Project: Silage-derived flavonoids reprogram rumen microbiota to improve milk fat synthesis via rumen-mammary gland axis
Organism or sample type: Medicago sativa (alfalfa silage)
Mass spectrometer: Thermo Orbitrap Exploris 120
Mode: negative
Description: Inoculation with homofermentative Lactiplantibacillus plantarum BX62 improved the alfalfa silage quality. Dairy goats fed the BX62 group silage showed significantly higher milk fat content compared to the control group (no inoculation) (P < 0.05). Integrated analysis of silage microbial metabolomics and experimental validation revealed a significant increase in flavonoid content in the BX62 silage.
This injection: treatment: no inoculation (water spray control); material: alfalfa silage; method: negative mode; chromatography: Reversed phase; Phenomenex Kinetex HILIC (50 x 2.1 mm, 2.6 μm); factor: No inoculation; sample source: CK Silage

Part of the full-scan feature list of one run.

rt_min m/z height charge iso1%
0.23 141.0164 6.4e6 - -
0.28 141.0163 5.9e6 - -
0.31 236.9911 3.7e6 - -
0.31 283.0274 3.6e6 1 18
0.31 184.8856 2.6e6 - -
0.31 308.9307 2.4e6 1 21
0.31 186.8826 1.6e6 - -
0.31 379.0019 5.6e6 1 31
0.31 332.9752 2.9e6 1 19
0.31 348.9843 2.4e6 1 31
0.31 383.0278 1.4e6 1 37
0.31 350.9410 1.3e6 1 26
0.31 425.0383 1.3e6 1 45
0.31 374.9870 1.2e6 - -
0.31 323.9627 1.2e6 - -
0.32 488.0211 2.6e6 1 36
0.32 461.0032 2.5e6 1 44
0.32 561.0032 2.0e6 - -
0.32 313.0251 2.0e6 1 34
0.32 563.0011 2.0e6 - -
0.32 588.0209 1.3e6 - -
0.32 562.0045 1.3e6 - -
0.32 564.0013 1.2e6 - -
0.32 590.0199 1.1e6 - -
0.32 418.9924 1.1e6 - -
0.32 455.0363 1.0e6 - -
0.33 445.0340 7.9e6 1 39
0.33 629.0565 7.2e6 1 46
0.33 628.0588 6.6e6 - -
0.33 601.0248 4.6e6 1 57
0.33 401.0257 4.1e6 - -
0.33 667.0376 2.7e6 - -
0.33 729.0583 2.6e6 1 59
0.33 174.0012 2.5e6 - -
0.33 625.0275 2.5e6 - -
0.33 687.0486 2.4e6 1 66
0.33 669.0371 2.3e6 - -
0.33 543.0372 2.3e6 - -
0.33 683.0237 2.2e6 1 63
0.33 686.0513 2.1e6 - -
0.33 668.0390 2.1e6 - -
0.33 626.0284 2.1e6 - -
0.33 685.0517 2.0e6 - -
0.33 727.0599 2.0e6 - -
0.33 643.0366 1.9e6 1 58
0.33 402.0268 1.9e6 - -
0.33 787.0498 1.9e6 - -
0.33 627.0264 1.8e6 1 63
0.33 403.0235 1.8e6 - -
0.33 743.0384 1.6e6 - -
0.33 544.0381 1.5e6 - -
0.33 529.0240 1.4e6 - -
0.33 745.0363 1.4e6 - -
0.33 516.9987 1.4e6 1 37
0.33 483.0156 1.3e6 - -
0.33 187.0089 1.3e6 - -
0.33 471.0314 1.2e6 - -
0.33 458.0228 1.2e6 - -
0.33 583.0245 1.2e6 - -
0.33 476.9813 1.0e6 1 36
0.33 484.0167 9.8e5 - -
0.33 830.0603 9.5e5 - -
0.33 316.0123 4.4e6 1 32
0.33 420.9615 4.1e6 1 43
0.33 329.0202 4.0e6 1 29
0.33 347.0306 3.2e6 - -
0.33 429.1196 3.1e6 1 41
0.33 274.0019 2.9e6 1 22
0.33 287.1085 2.9e6 1 22
0.33 541.0134 2.6e6 - -
0.33 238.9707 2.3e6 - -
0.33 305.0190 2.0e6 - -
0.33 273.0929 2.0e6 - -
0.33 287.0095 1.8e6 1 29
0.33 441.0127 1.8e6 - -
0.33 415.1041 1.7e6 - -
0.33 180.9471 1.4e6 - -
0.33 543.0106 1.3e6 - -
0.33 399.0017 1.2e6 - -
0.33 306.9977 1.1e6 - -
0.33 203.9988 1.1e6 - -
0.33 571.1307 1.1e6 - -
0.33 387.1088 1.0e6 - -
0.33 442.0138 9.5e5 - -
0.34 98.9554 3.3e6 - -
0.34 296.9440 3.0e6 - -
0.34 322.9850 2.8e6 1 16
0.34 276.9264 2.3e6 - -
0.34 299.0011 2.2e6 1 23
0.34 229.9969 1.7e6 - -
0.34 315.0379 1.6e6 - -
0.34 280.9751 1.6e6 - -
0.34 517.1390 1.0e6 - -
0.34 334.9694 9.6e5 - -
0.35 243.0169 7.2e6 1 9
0.35 178.9774 5.2e6 - -
0.35 501.1442 4.8e6 1 21
0.35 373.0461 4.8e6 1 34
0.35 262.0556 4.3e6 - -
0.35 294.9470 3.2e6 - -
0.35 228.0353 3.1e6 - -
0.35 223.0449 2.5e6 - -
0.35 287.0358 2.3e6 - -
0.35 152.9358 2.1e6 - -
0.35 249.0605 1.7e6 - -
0.35 154.9330 1.4e6 - -
0.35 311.9966 1.3e6 - -
0.35 324.9915 1.3e6 - -
0.35 245.0325 1.2e6 - -
0.35 275.1236 1.2e6 - -
0.35 177.9805 1.1e6 - -
0.35 274.9569 1.1e6 - -
0.35 355.0865 9.4e5 - -
0.35 281.0865 6.2e6 1 13
0.35 231.0351 5.3e6 1 12
0.35 207.0500 4.7e6 - -
0.35 189.9754 3.1e6 - -
0.35 191.0188 2.5e6 - -
0.35 233.0656 1.7e6 - -
0.35 206.0066 1.5e6 - -
0.35 163.0241 1.4e6 - -
0.35 304.0512 1.3e6 - -
0.36 222.9771 7.1e6 - -
0.36 105.0188 4.9e6 - -
0.36 110.8985 4.2e6 - -
0.36 320.0376 2.9e6 - -
0.36 243.9176 2.6e6 - -
0.36 224.9743 2.5e6 - -
0.36 323.0373 2.5e6 - -
0.36 205.9618 1.4e6 - -
0.36 206.9906 1.3e6 - -
0.36 245.9149 1.3e6 - -
0.36 257.9332 1.3e6 - -
0.36 353.0476 1.3e6 - -
0.36 267.9619 1.1e6 - -
0.36 334.0532 1.1e6 - -
0.36 184.0009 9.8e5 - -
0.36 304.9676 9.8e5 - -
0.36 333.1051 9.5e5 - -
0.36 219.0297 9.4e5 - -
0.37 247.0214 4.3e6 - -
0.37 132.9458 4.2e6 - -
0.37 145.0976 4.0e6 - -
0.37 276.0478 3.2e6 - -
0.37 161.9722 2.4e6 - -
0.37 204.9778 2.3e6 - -
0.37 329.0117 2.1e6 - -
0.37 319.0537 2.0e6 - -
0.37 191.9827 1.7e6 - -
0.37 290.0632 1.4e6 - -
0.37 175.9877 1.2e6 - -
0.37 245.0422 1.2e6 - -
0.37 293.0269 1.2e6 - -
0.37 262.0323 1.1e6 - -
0.37 358.0380 1.1e6 - -
0.37 187.0005 7.2e6 - -
0.37 162.9562 7.0e6 - -
0.37 216.0269 6.3e6 - -
0.37 163.0604 6.3e6 1 9
0.37 268.1025 4.4e6 1 11
0.37 306.0583 4.2e6 - -
0.37 186.0165 2.8e6 - -
0.37 200.0321 2.3e6 - -
0.37 113.0351 2.2e6 - -
0.37 171.0141 2.1e6 - -
0.37 359.0221 2.0e6 - -
0.37 261.0579 2.0e6 - -
0.37 187.0368 1.9e6 - -
0.37 202.0115 1.7e6 - -
0.37 260.0614 1.7e6 - -
0.37 389.0330 1.7e6 - -
0.37 388.0486 1.4e6 - -
0.37 263.0162 1.4e6 - -
0.37 207.0863 1.3e6 - -
0.37 245.0534 1.0e6 - -
0.37 172.0008 9.9e5 - -
0.37 418.0594 9.9e5 - -
0.37 260.0164 9.8e5 - -
0.38 87.0084 7.0e6 - -
0.38 246.0373 6.8e6 1 11
0.38 151.0604 6.2e6 - -
0.38 181.0709 4.2e6 - -
0.38 259.0325 4.1e6 - -
0.38 230.0425 3.8e6 - -
0.38 312.1286 3.2e6 - -
0.38 273.0845 2.2e6 - -
0.38 145.0612 2.1e6 - -
0.38 147.0657 2.0e6 - -
0.38 212.0320 2.0e6 - -
0.38 339.1756 1.8e6 - -
0.38 302.0634 1.7e6 - -
0.38 252.1077 1.5e6 - -
0.38 259.0688 1.4e6 - -
0.38 187.9876 1.4e6 - -
0.38 226.0691 1.2e6 - -
0.38 419.0589 1.1e6 - -
0.38 297.9724 1.0e6 - -
0.38 274.0771 9.5e5 - -
0.38 242.0425 6.4e6 - -
0.38 164.0379 4.5e6 - -
0.38 342.1752 3.1e6 - -
0.38 402.1963 2.6e6 1 19
0.38 247.0125 2.2e6 - -
0.38 266.1233 1.9e6 - -
0.38 121.0500 1.8e6 - -
0.38 286.0770 1.8e6 - -
0.38 278.1231 1.8e6 - -
0.38 341.1190 1.0e6 - -
0.38 294.1180 1.0e6 - -
0.39 202.1075 6.3e6 - -
0.39 271.1021 6.3e6 1 12
0.39 261.0454 5.6e6 1 15
0.39 303.0707 5.4e6 1 11
0.39 299.0969 5.3e6 1 13
0.39 282.1544 5.2e6 - -
0.39 154.0614 4.5e6 - -
0.39 244.0580 4.1e6 - -
0.39 119.0344 3.2e6 - -
0.39 211.0813 3.0e6 - -
0.39 256.0216 2.7e6 - -
0.39 290.0720 1.8e6 - -
0.39 135.0656 1.5e6 - -
0.39 444.0745 1.5e6 - -
0.39 301.1127 1.4e6 - -
0.39 280.1388 1.4e6 - -
0.39 304.0879 1.2e6 - -
0.39 446.0902 1.1e6 - -
0.39 244.0302 1.1e6 - -
0.39 195.0863 1.0e6 - -
0.39 287.0791 9.9e5 - -
0.40 316.0872 5.1e6 - -
0.40 318.1029 5.1e6 - -
0.40 129.0187 4.3e6 - -
0.40 157.0359 3.4e6 - -
0.40 334.0803 3.3e6 - -
0.40 322.1128 3.1e6 - -
0.40 200.0666 3.0e6 - -
0.40 329.1076 2.4e6 - -
0.40 178.0631 2.4e6 - -
0.40 419.0429 2.3e6 1 24
0.40 313.1126 2.2e6 - -
0.40 177.0395 2.2e6 - -
0.40 332.0648 2.0e6 - -
0.40 180.0587 1.8e6 - -
0.40 255.1072 1.6e6 - -
0.40 201.0378 1.4e6 - -
0.40 343.1228 1.4e6 - -
0.40 228.0982 1.4e6 - -
0.40 445.1543 1.3e6 - -
0.40 230.1133 1.3e6 - -
0.40 371.1175 1.2e6 - -
0.40 203.0663 1.1e6 - -
0.40 320.0823 1.1e6 - -
0.40 264.1074 1.0e6 - -
0.40 342.1209 1.0e6 - -
0.40 232.1178 7.5e6 1 13
0.40 231.0974 4.7e6 - -
0.40 217.1183 4.2e6 1 12
0.40 236.0586 3.7e6 - -
0.40 203.1026 3.5e6 - -
0.40 201.0871 3.4e6 - -
0.40 148.0431 2.5e6 - -
0.40 351.0765 2.4e6 - -
0.40 175.0602 2.3e6 - -
0.40 292.1024 2.3e6 - -
0.40 229.0818 2.2e6 - -
0.40 225.0969 2.0e6 - -
0.40 415.1438 1.7e6 - -
0.40 346.0436 1.7e6 - -
0.40 435.0206 1.6e6 - -
0.40 196.0717 1.5e6 - -
0.40 330.0668 1.4e6 - -
0.40 391.1001 1.2e6 - -
0.40 176.0557 1.1e6 - -
0.40 158.0450 1.1e6 - -
0.40 185.0558 1.1e6 - -
0.40 265.0919 1.1e6 - -
0.40 184.0606 1.0e6 - -
0.40 403.1437 1.0e6 - -
0.40 336.0599 9.9e5 - -
0.41 206.0482 6.4e6 - -
0.41 243.0610 4.1e6 - -
0.41 185.0922 3.6e6 - -
0.41 367.0536 3.4e6 - -
0.41 297.0813 3.3e6 - -
0.41 235.0811 2.8e6 - -
0.41 252.9785 2.6e6 - -
0.41 224.0778 2.0e6 - -
0.41 332.1185 1.9e6 - -
0.41 337.0927 1.9e6 - -
0.41 183.0056 1.9e6 - -
0.41 244.1290 1.8e6 - -
0.41 159.0291 1.3e6 - -
0.41 349.0545 1.2e6 - -
0.41 401.1280 1.1e6 - -
0.41 187.1078 6.7e6 1 10
0.41 251.0760 5.1e6 - -
0.41 218.0659 4.3e6 - -
0.41 149.0379 3.1e6 - -
0.41 231.9663 3.0e6 - -
0.41 327.0917 2.8e6 - -
0.41 231.1338 2.7e6 - -
0.41 201.1234 2.5e6 - -
0.41 359.1180 1.9e6 - -
0.41 150.0415 1.6e6 - -
0.41 199.0714 1.4e6 - -
0.41 181.0167 1.3e6 - -
0.41 204.0866 1.3e6 - -
0.41 226.0825 1.0e6 - -
0.41 253.1293 9.9e5 - -
0.41 217.0818 9.9e5 - -
0.42 174.0763 7.8e6 1 9
0.42 87.0084 6.1e6 - -
0.42 305.1160 5.3e6 - -
0.42 291.0878 4.7e6 - -
0.42 71.0134 3.6e6 - -
0.42 267.1449 3.4e6 - -
0.42 257.0766 3.3e6 - -
0.42 215.1390 2.9e6 - -
0.42 348.0957 2.7e6 - -
0.42 188.0554 2.3e6 - -
0.42 295.1020 1.1e6 - -
0.42 203.0131 1.0e6 - -
0.42 266.0874 1.0e6 - -
0.43 301.0776 5.9e6 1 13
0.43 259.1286 5.9e6 1 14
0.43 142.0502 4.9e6 - -
0.43 190.0711 3.7e6 - -
0.43 335.0279 3.3e6 - -
0.43 323.0967 2.1e6 - -
0.43 229.0191 1.9e6 - -
0.43 249.0966 1.7e6 - -
0.43 147.0292 7.9e6 1 9
0.43 130.0503 7.1e6 - -
0.43 305.0265 3.9e6 - -
0.43 244.9968 2.3e6 - -
0.43 262.1283 1.9e6 - -
0.43 269.0515 1.4e6 - -
0.43 234.0971 1.1e6 - -
0.43 290.0914 1.1e6 - -
0.44 363.0222 2.7e6 - -
0.44 311.0969 2.1e6 - -
0.44 198.0398 1.2e6 - -
0.44 294.9695 1.1e6 - -
0.44 391.0174 4.3e6 - -
0.44 367.1227 2.8e6 - -
0.44 188.0917 2.1e6 - -
0.44 727.1906 1.7e6 1 33
0.44 157.0133 1.6e6 - -
0.44 439.1072 1.5e6 - -
0.44 272.9917 1.5e6 - -
0.44 257.0140 1.4e6 - -
0.44 204.0503 1.3e6 - -
0.44 211.0712 1.1e6 - -
0.45 74.0325 4.0e6 - -
0.45 320.1336 2.7e6 - -
0.45 181.0973 1.8e6 - -
0.45 257.0266 1.5e6 - -
0.45 423.0429 1.1e6 - -
0.46 182.0449 2.7e6 - -
0.46 288.0112 1.7e6 - -
0.46 312.1550 1.4e6 - -
0.46 173.0447 1.3e6 - -
0.46 340.1859 1.3e6 - -
0.46 261.0775 1.3e6 - -
0.46 279.1335 9.7e5 - -
0.46 274.0918 5.3e6 1 13
0.46 147.0656 4.8e6 - -
0.46 340.1496 2.0e6 - -
0.46 201.0566 1.3e6 - -
0.46 396.1250 1.2e6 - -
0.46 119.0253 1.1e6 - -
0.46 279.0973 1.0e6 - -
0.47 285.1078 7.4e6 1 11
0.47 291.1073 6.0e6 1 16
0.47 205.0343 1.2e6 - -
0.47 297.1179 1.0e6 - -
0.47 389.1544 9.7e5 - -
0.48 277.0815 4.3e6 1 26
0.48 149.0527 1.8e6 - -
0.48 145.0499 1.1e6 - -
0.48 133.0136 3.9e6 - -
0.48 229.1546 3.1e6 - -
0.48 167.0107 1.1e6 - -
0.49 112.9852 1.7e6 - -
0.49 215.0551 1.2e6 - -
0.49 324.1647 2.7e6 - -
0.49 307.0333 1.9e6 - -
0.49 149.0385 1.5e6 - -
0.49 238.0344 1.3e6 - -
0.49 117.0742 1.1e6 - -
0.50 310.1757 2.7e6 1 21
0.50 223.0448 1.7e6 - -
0.50 224.0779 1.4e6 - -
0.50 293.1494 1.2e6 - -
0.50 346.1602 1.1e6 - -
0.51 156.0658 6.0e6 1 8
0.51 198.0762 1.6e6 - -
0.51 184.0606 1.6e6 - -
0.51 170.0229 1.3e6 - -
